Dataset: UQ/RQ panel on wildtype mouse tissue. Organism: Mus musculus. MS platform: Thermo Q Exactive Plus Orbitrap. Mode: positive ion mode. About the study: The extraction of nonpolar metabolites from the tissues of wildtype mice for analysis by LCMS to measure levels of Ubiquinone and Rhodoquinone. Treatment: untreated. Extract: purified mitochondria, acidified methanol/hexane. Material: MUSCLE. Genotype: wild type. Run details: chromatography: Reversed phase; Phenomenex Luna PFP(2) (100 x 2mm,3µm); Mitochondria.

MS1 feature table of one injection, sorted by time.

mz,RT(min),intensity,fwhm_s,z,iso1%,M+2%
702.640,5.23,4.2e4,6,-,-,-
696.660,5.23,3.6e4,26,-,-,-
996.778,5.23,3.5e4,8,1,73,-
939.777,5.23,3.4e4,15,-,-,-
976.705,5.23,3.3e4,2,-,-,-
703.652,5.23,2.8e4,3,1,50,-
780.686,5.23,2.6e4,12,-,-,-
732.660,5.23,2.0e4,3,-,-,-
873.728,5.23,1.7e4,9,-,-,-
851.743,5.23,1.7e4,3,-,-,-
807.748,5.23,1.6e4,8,-,-,-
627.470,5.23,1.5e4,6,-,-,-
892.707,5.24,6.1e4,7,-,-,-
907.770,5.24,4.2e4,7,-,-,-
769.685,5.24,2.9e4,6,-,-,-
713.650,5.24,2.8e4,11,1,69,-
784.684,5.24,2.7e4,14,1,78,-
768.672,5.24,2.4e4,10,-,-,-
981.786,5.24,1.9e4,4,-,-,-
691.660,5.24,1.6e4,11,-,-,-
646.614,5.24,1.5e4,11,-,-,-
983.279,5.25,5.9e4,40,-,-,-
937.747,5.25,5.9e4,10,-,-,-
722.503,5.25,5.7e4,4,-,-,-
860.759,5.25,4.8e4,3,-,-,-
694.675,5.25,3.7e4,8,-,-,-
876.770,5.25,3.0e4,2,-,-,-
855.736,5.25,2.9e4,4,-,-,-
642.509,5.25,2.7e4,9,1,41,-
806.758,5.25,2.5e4,6,-,-,-
934.833,5.25,2.4e4,6,-,-,-
738.666,5.25,2.4e4,26,-,-,-
781.697,5.25,2.2e4,15,-,-,-
708.664,5.25,2.0e4,8,-,-,-
766.684,5.25,1.8e4,4,-,-,-
846.731,5.25,1.8e4,5,-,-,-
740.664,5.25,1.6e4,6,-,-,-
885.711,5.26,6.6e4,36,-,-,-
859.640,5.26,6.2e4,3,-,-,-
975.711,5.26,6.1e4,5,-,-,-
938.770,5.26,5.6e4,18,-,-,-
929.709,5.26,4.9e4,2,-,-,-
927.717,5.26,4.3e4,7,-,-,-
624.634,5.26,3.8e4,8,1,47,-
930.725,5.26,3.7e4,7,-,-,-
899.742,5.26,3.7e4,6,-,-,-
817.475,5.26,3.6e4,7,-,-,-
872.742,5.26,3.1e4,5,-,-,-
850.751,5.26,2.8e4,6,-,-,-
734.710,5.26,2.4e4,15,-,-,-
810.560,5.26,2.2e4,9,-,-,-
977.709,5.26,2.2e4,4,-,-,-
954.750,5.26,2.1e4,7,-,-,-
778.745,5.26,2.1e4,3,-,-,-
999.785,5.26,1.9e4,7,-,-,-
756.664,5.26,1.8e4,8,-,-,-
697.657,5.26,1.8e4,9,-,-,-
719.545,5.26,1.6e4,22,-,-,-
790.696,5.26,1.5e4,4,-,-,-
728.607,5.26,1.5e4,7,-,-,-
879.608,5.26,1.4e4,6,-,-,-
918.730,5.27,7.1e4,9,-,-,-
644.618,5.27,6.3e4,6,1,44,-
949.697,5.27,5.5e4,9,-,-,-
807.607,5.27,4.9e4,4,-,-,-
702.656,5.27,3.9e4,4,-,-,-
951.741,5.27,3.6e4,3,-,-,-
679.483,5.27,3.1e4,32,-,-,-
763.662,5.27,3.1e4,5,-,-,-
963.684,5.27,2.4e4,12,1,63,-
683.551,5.27,2.4e4,6,-,-,-
659.617,5.27,2.3e4,8,-,-,-
758.662,5.27,1.9e4,7,-,-,-
729.627,5.27,1.8e4,6,-,-,-
692.668,5.27,1.7e4,6,-,-,-
966.858,5.27,1.6e4,4,-,-,-
678.679,5.28,5.8e4,10,1,51,-
848.275,5.28,3.3e4,3,1,73,74
965.658,5.28,2.8e4,4,-,-,-
782.697,5.28,2.5e4,12,-,-,-
991.676,5.28,2.2e4,6,-,-,-
797.688,5.28,2.1e4,3,-,-,-
717.554,5.28,1.7e4,9,-,-,-
689.523,5.28,1.6e4,7,-,-,-
697.644,5.28,1.5e4,12,-,-,-
735.698,5.28,1.5e4,15,-,-,-
777.586,5.28,1.5e4,6,-,-,-
633.631,5.29,6.7e4,7,1,53,20
898.739,5.29,5.4e4,6,-,-,-
920.744,5.29,5.2e4,4,-,-,-
925.745,5.29,5.1e4,12,1,68,-
924.754,5.29,5.1e4,10,-,-,-
937.735,5.29,4.7e4,3,-,-,-
946.757,5.29,4.3e4,7,-,-,-
656.617,5.29,3.9e4,6,-,-,-
703.664,5.29,3.1e4,6,-,-,-
952.779,5.29,2.9e4,4,-,-,-
822.740,5.29,2.8e4,10,-,-,-
658.612,5.29,2.6e4,7,-,-,-
739.671,5.29,2.2e4,4,-,-,-
